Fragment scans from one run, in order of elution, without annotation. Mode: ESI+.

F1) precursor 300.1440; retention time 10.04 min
above 50% of base peak: 282.2325
20-50%: 283.2579, 239.7323, 241.9090
5-20%: 211.0183, 254.2181, 198.9039, 258.1186, 215.0353, 129.0773
below 5%: 242.9708, 258.8962, 270.1820, 185.0745, 145.1153, 137.1041, 223.1749, 116.0954, 71.9979, 100.1257, 249.0820, 244.1317

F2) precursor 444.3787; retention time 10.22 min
above 50% of base peak: 185.1860
20-50%: 426.2263, 270.2087
5-20%: 325.1980, 358.9449, 427.0950, 341.0368, 383.9363, 324.3599, 385.9493, 359.9600, 400.0437, 385.1307, 257.3016, 311.3115, 386.8356, 362.9401, 293.2276, 380.9329
below 5%: 388.4066, 408.1497, 405.9218

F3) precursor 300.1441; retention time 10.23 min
above 50% of base peak: 282.2835
20-50%: 272.2448, 271.3056, 283.1469
5-20%: 240.0986, 226.1700, 244.1232, 241.0846, 243.2994, 200.0168, 216.1609, 168.1994, 198.1292, 258.9647, 264.2112
below 5%: 254.2502, 189.1982, 247.2549, 232.1884, 169.1078, 184.0385, 242.1304

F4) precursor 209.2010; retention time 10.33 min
above 50% of base peak: 149.0210, 191.0418, 166.9835
below 5%: 168.1195

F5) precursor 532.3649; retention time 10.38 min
above 50% of base peak: 396.2879
20-50%: 119.0854, 340.2271
5-20%: 513.4315, 277.2183, 105.0713, 105.0856, 509.9684, 389.3440, 503.9376, 207.0764, 419.3263, 431.4602, 162.0599, 408.8588, 256.7582, 372.1081, 149.0106, 313.9608

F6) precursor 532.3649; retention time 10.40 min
above 50% of base peak: 514.3104, 396.2544, 515.3082, 513.4410, 476.3533
20-50%: 446.9813, 474.0287, 495.5885, 472.0636, 496.4937, 486.5734, 474.9520, 447.8780, 433.2872, 307.1028
5-20%: 500.4933, 488.0762, 472.9677, 394.3094, 273.3316, 389.0846, 401.2399

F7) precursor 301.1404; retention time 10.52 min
above 50% of base peak: 301.1400
20-50%: 282.2676
5-20%: 283.2346
below 5%: 245.1575, 241.0632, 240.1503, 272.3375, 259.0859, 273.1061, 256.9892, 167.8211, 255.2885, 219.1157, 243.1031, 109.1381, 151.1988, 258.1777, 199.2075

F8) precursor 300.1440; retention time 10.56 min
above 50% of base peak: 282.2337
5-20%: 268.2896, 283.2961, 272.2390, 240.2100
below 5%: 258.1936, 258.8806, 247.2603, 215.1154, 82.9173, 264.2443, 257.3070, 254.0373, 241.9648

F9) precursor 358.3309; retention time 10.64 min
above 50% of base peak: 358.3360, 298.3023
20-50%: 272.2708
5-20%: 87.0198
below 5%: 340.2297, 284.2785

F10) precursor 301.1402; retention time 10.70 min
above 50% of base peak: 268.2262
20-50%: 269.2488
5-20%: 283.1971, 244.9900, 272.2709, 241.0067
below 5%: 282.2028, 242.9538, 255.2163, 171.1516, 240.1575

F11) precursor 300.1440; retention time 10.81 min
above 50% of base peak: 268.2983, 282.2017
20-50%: 272.3072, 240.0423, 254.2404
5-20%: 283.0984, 215.0685, 281.2520, 237.0524, 257.2412, 106.1146, 241.1234, 200.0688, 232.0760, 211.1121, 206.2056, 265.2458, 230.2021, 255.1466, 194.1649
below 5%: 276.8401, 239.2206

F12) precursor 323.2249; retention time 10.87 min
above 50% of base peak: 323.2262
5-20%: 305.3043
below 5%: 264.9144, 263.1649, 306.2219, 304.2381, 234.1727, 194.9995, 281.9806, 191.2003, 175.1309, 267.2839, 156.1966, 193.0847, 239.0244, 251.2946, 277.3166, 179.0839, 216.8658, 206.9782, 262.2626, 257.2960

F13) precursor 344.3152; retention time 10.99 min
above 50% of base peak: 134.0126, 284.2490
20-50%: 326.2700, 327.2947, 288.2188
5-20%: 284.8512, 74.1041, 308.1485, 309.2065, 270.2893, 263.0627
below 5%: 116.0523, 258.8885, 106.1091, 302.9102, 283.2028, 164.8994, 197.1430, 260.1990, 291.1440, 299.2317, 295.9329

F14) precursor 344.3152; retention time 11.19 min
above 50% of base peak: 344.3125
20-50%: 134.0431
5-20%: 284.2437
below 5%: 326.2740, 288.2767, 74.0711, 312.3238, 327.1815, 284.8951

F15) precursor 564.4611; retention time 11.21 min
above 50% of base peak: 270.2324
20-50%: 546.3887, 321.1328
5-20%: 547.3031, 288.2438
below 5%: 479.1331, 277.2271, 506.3690, 271.1908, 545.4665, 505.1460

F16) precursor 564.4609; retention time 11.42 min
above 50% of base peak: 270.2658
20-50%: 546.3815, 321.1754
5-20%: 547.3463
below 5%: 271.2397, 479.0497

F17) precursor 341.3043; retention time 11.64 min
above 50% of base peak: 285.2878
20-50%: 267.2560, 97.1285, 109.1107, 123.0998, 81.0770, 111.1042
5-20%: 137.1494, 151.1399, 85.1186, 249.2552, 323.2466, 165.1052
below 5%: 299.2135, 193.2137, 79.0683, 305.0424, 103.1324, 265.3152, 153.1452

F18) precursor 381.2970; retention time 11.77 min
above 50% of base peak: 363.3469
5-20%: 323.0146, 321.0800, 296.9480, 298.2803, 353.3414, 364.2180, 320.1639, 345.1436, 289.2481, 337.0611, 295.9271, 211.1810, 249.1132, 111.0729, 181.1979, 265.0756, 164.9813, 281.2333
below 5%: 346.3538, 213.2548, 278.3099

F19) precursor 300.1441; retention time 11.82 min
above 50% of base peak: 282.2167
20-50%: 283.1810, 272.3274, 254.2536, 268.2536, 253.1675, 239.9905
5-20%: 281.1851, 215.0152, 199.0783, 106.1217, 270.9994, 200.0615, 241.1324, 219.2732, 258.0633, 206.2114, 259.1089, 239.0102, 130.1043
below 5%: 168.1318, 142.9532

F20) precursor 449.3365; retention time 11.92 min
above 50% of base peak: 431.3287, 449.3425
20-50%: 389.0872, 364.8749, 363.7177, 432.2916, 390.4292, 413.3601, 367.2086
5-20%: 391.4073, 403.6571, 405.0908, 291.2255, 433.0145, 290.1986, 141.1060, 308.2250, 141.8958, 298.2481, 351.1429, 370.3169, 430.4414

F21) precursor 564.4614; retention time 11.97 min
above 50% of base peak: 546.4579, 321.2180
5-20%: 382.2573, 547.4238
below 5%: 288.3217, 265.2271

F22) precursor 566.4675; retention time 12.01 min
above 50% of base peak: 566.4685, 271.2826, 270.2795
20-50%: 322.2098
5-20%: 321.2065, 547.4567, 564.4609, 272.2859
below 5%: 548.4591, 323.2124, 221.1177

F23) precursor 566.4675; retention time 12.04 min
above 50% of base peak: 547.4868
20-50%: 322.2846, 321.3098
5-20%: 548.4627

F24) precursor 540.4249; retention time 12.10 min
above 50% of base peak: 270.2726
5-20%: 297.1049, 522.5026, 523.4430, 494.4653, 512.4232
below 5%: 521.5125, 327.2154, 288.2610, 455.0757, 480.2380, 197.0443, 482.7364, 358.2240

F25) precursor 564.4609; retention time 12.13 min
above 50% of base peak: 564.4581
20-50%: 270.2808
5-20%: 546.4500, 321.1866

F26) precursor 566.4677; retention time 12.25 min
above 50% of base peak: 270.3004, 271.2605, 547.4483
20-50%: 322.1667, 321.2166, 548.4398
5-20%: 272.2612, 383.2122, 481.2671, 323.2117, 382.2477, 510.3958

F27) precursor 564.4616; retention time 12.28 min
above 50% of base peak: 564.4642
20-50%: 270.2585, 546.4479
5-20%: 321.1975
below 5%: 382.2530, 547.4280, 265.1927

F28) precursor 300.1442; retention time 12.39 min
above 50% of base peak: 282.2296, 283.2257
20-50%: 254.2851, 240.0202
5-20%: 241.9582, 255.9995, 135.1390, 239.0370, 200.1105, 144.0374, 241.1183, 201.2096, 138.0601, 243.1728, 110.0882, 109.0395
below 5%: 165.1295, 259.2765, 176.0765, 229.2261, 169.1682, 155.1922

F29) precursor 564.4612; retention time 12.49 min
above 50% of base peak: 270.3127
20-50%: 546.4151, 321.1860
below 5%: 382.2174, 508.3685

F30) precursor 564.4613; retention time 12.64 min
above 50% of base peak: 270.2281
20-50%: 546.4081, 321.1719
below 5%: 382.2114, 547.2606, 270.9739, 508.3560, 265.1445

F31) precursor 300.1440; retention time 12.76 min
above 50% of base peak: 272.3401, 282.3546, 283.1547
5-20%: 199.0603, 256.1875, 148.1589, 240.1085, 265.2819, 264.2355, 224.0002, 162.1065, 135.9871, 157.0921, 254.1742, 258.0515
below 5%: 97.0331, 238.2669, 168.0471, 186.1078, 179.1054, 258.7856, 148.8521

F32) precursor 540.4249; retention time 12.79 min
above 50% of base peak: 540.4202, 270.2677
5-20%: 494.4080, 297.1222, 522.4272
below 5%: 270.8893, 288.2796, 169.1103, 197.0330, 251.1414, 512.4730, 358.2811

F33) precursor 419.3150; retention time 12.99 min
above 50% of base peak: 275.0958, 127.1013
20-50%: 293.1871
5-20%: 71.0666, 149.0020, 261.2052, 113.0719
below 5%: 289.0740, 279.1567, 273.8034, 167.1395

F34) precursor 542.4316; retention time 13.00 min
above 50% of base peak: 271.2823, 270.2793, 542.4309
5-20%: 272.2855, 298.1732, 197.0809, 297.1697, 198.0843
below 5%: 169.0861, 289.2933, 523.4187, 288.2896, 170.0894

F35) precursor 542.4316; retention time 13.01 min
above 50% of base peak: 271.2940
5-20%: 272.2406, 298.1769, 297.1923
below 5%: 523.4556

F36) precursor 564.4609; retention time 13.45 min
above 50% of base peak: 508.3852
20-50%: 270.2545
5-20%: 546.4427
below 5%: 321.1286, 265.0663, 547.3508

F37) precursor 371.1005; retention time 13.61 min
above 50% of base peak: 355.0696, 266.9987, 285.0093
5-20%: 281.0507, 149.0447, 339.0373, 299.0613
below 5%: 268.9784

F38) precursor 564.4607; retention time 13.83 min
above 50% of base peak: 270.2592
20-50%: 508.4088
5-20%: 546.4629, 265.1877
below 5%: 221.1369, 270.9882, 321.1810

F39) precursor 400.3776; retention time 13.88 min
above 50% of base peak: 298.3011
20-50%: 129.0744
below 5%: 298.9477

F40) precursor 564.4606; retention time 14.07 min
above 50% of base peak: 508.4281, 270.2932
20-50%: 546.4805
5-20%: 507.6535, 265.2268
below 5%: 536.4677, 237.2342, 509.1620, 288.3040, 271.0401

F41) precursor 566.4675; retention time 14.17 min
above 50% of base peak: 271.2823, 270.2791, 566.4684, 509.4023
20-50%: 508.3966
5-20%: 547.4553, 265.1436, 266.1470, 510.4052, 451.3246, 537.4712, 221.1173, 272.2852
below 5%: 237.1488, 222.1207, 477.3766, 238.1524, 450.3214

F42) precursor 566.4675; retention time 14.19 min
above 50% of base peak: 509.4035, 271.2473, 270.2640
20-50%: 508.4543, 547.4382, 510.3760
5-20%: 548.4633, 272.2736, 265.1154, 266.1332
below 5%: 537.4600, 238.2052, 507.4384

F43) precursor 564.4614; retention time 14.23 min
above 50% of base peak: 270.2371, 508.3277
20-50%: 546.3779
5-20%: 507.3417, 265.0775
below 5%: 536.4472, 237.1721, 547.2812, 509.0468

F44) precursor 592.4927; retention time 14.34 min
above 50% of base peak: 574.5126, 321.2893
20-50%: 299.3077, 575.4592
5-20%: 322.2544
below 5%: 382.2499

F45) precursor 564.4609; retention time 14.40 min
above 50% of base peak: 270.2686
20-50%: 508.3710
5-20%: 546.4203, 265.1569
below 5%: 221.0791, 507.3615, 321.1698, 270.8850

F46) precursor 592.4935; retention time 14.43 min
above 50% of base peak: 298.3522
20-50%: 574.5339
5-20%: 321.1995
below 5%: 575.5037, 299.3538

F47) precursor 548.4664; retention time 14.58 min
above 50% of base peak: 270.2573
5-20%: 219.1979, 492.3694, 305.1697, 530.3831

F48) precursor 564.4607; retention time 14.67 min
above 50% of base peak: 270.2649, 508.3745
20-50%: 546.4309
5-20%: 265.1684, 507.4327, 237.1598
below 5%: 536.4500, 270.8911

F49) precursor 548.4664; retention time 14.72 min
above 50% of base peak: 270.2505
5-20%: 219.1509, 492.3309, 305.1337, 530.3406

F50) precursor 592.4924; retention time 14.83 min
above 50% of base peak: 298.3074
20-50%: 574.5049, 321.2415
below 5%: 299.1089, 382.2841, 575.4747, 265.1781

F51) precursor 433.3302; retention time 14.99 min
above 50% of base peak: 275.0008, 289.0944, 141.0800, 127.0547
20-50%: 148.9756, 85.1021, 307.1263
5-20%: 293.1360, 320.8875, 415.1195, 322.8524
below 5%: 416.3402, 287.7839

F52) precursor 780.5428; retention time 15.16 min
above 50% of base peak: 184.0284
20-50%: 185.0204
5-20%: 186.0313
below 5%: 780.5470

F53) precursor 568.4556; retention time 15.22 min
above 50% of base peak: 298.2464
5-20%: 522.4085, 297.1062, 550.4346
below 5%: 316.2935, 551.3934, 299.3102, 197.0884

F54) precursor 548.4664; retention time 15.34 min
above 50% of base peak: 270.2745, 548.4600
20-50%: 219.1289
5-20%: 305.1578, 492.3503, 530.4445

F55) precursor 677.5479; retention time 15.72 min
above 50% of base peak: 184.0732
20-50%: 185.0767
5-20%: 186.0774

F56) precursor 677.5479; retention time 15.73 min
above 50% of base peak: 184.0374
20-50%: 184.9782
5-20%: 658.5432
below 5%: 659.5215, 186.0383

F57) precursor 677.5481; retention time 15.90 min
above 50% of base peak: 184.0732
20-50%: 185.0767
5-20%: 186.0775
below 5%: 124.9996

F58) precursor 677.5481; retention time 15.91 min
above 50% of base peak: 184.0182
20-50%: 185.0110
5-20%: 185.9968, 659.5432
below 5%: 658.5620

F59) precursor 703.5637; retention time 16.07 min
above 50% of base peak: 184.1653
5-20%: 185.0200, 684.6252
below 5%: 685.6324, 186.0532

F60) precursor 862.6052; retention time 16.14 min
above 50% of base peak: 804.5989, 844.6667
20-50%: 803.6015, 520.5296
5-20%: 777.5897, 519.5563, 518.6096, 845.8135, 724.6618, 830.7426, 679.4890, 802.5410, 835.6082, 824.9105, 538.6718, 608.1906
below 5%: 778.5847, 665.2705, 537.5049, 622.3084, 680.4586, 854.3776

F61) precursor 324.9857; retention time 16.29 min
above 50% of base peak: 307.3057
20-50%: 306.3759
5-20%: 279.2685, 293.2699, 280.2312, 225.2878, 309.9489, 226.2883, 281.3394, 257.3080, 267.2293, 268.2952, 290.3050, 296.2921, 283.1127, 291.3589, 220.1662, 165.1583, 218.2689, 295.1985, 259.2143, 269.2569

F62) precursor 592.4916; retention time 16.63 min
above 50% of base peak: 592.4859, 298.2883, 536.3976
5-20%: 574.4445, 535.4287, 265.0929
below 5%: 564.4674, 537.3485, 237.1100, 316.2964, 478.3766

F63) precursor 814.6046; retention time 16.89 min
above 50% of base peak: 184.0734, 631.4692
20-50%: 146.9817
5-20%: 609.4891, 755.4648
below 5%: 124.9997, 656.8575, 380.7111, 712.5991, 156.1608, 143.0647, 534.9984

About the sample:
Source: Homo sapiens
Material: plasma
Method: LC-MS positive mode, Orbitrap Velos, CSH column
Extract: modified Folch chloroform/methanol
Study: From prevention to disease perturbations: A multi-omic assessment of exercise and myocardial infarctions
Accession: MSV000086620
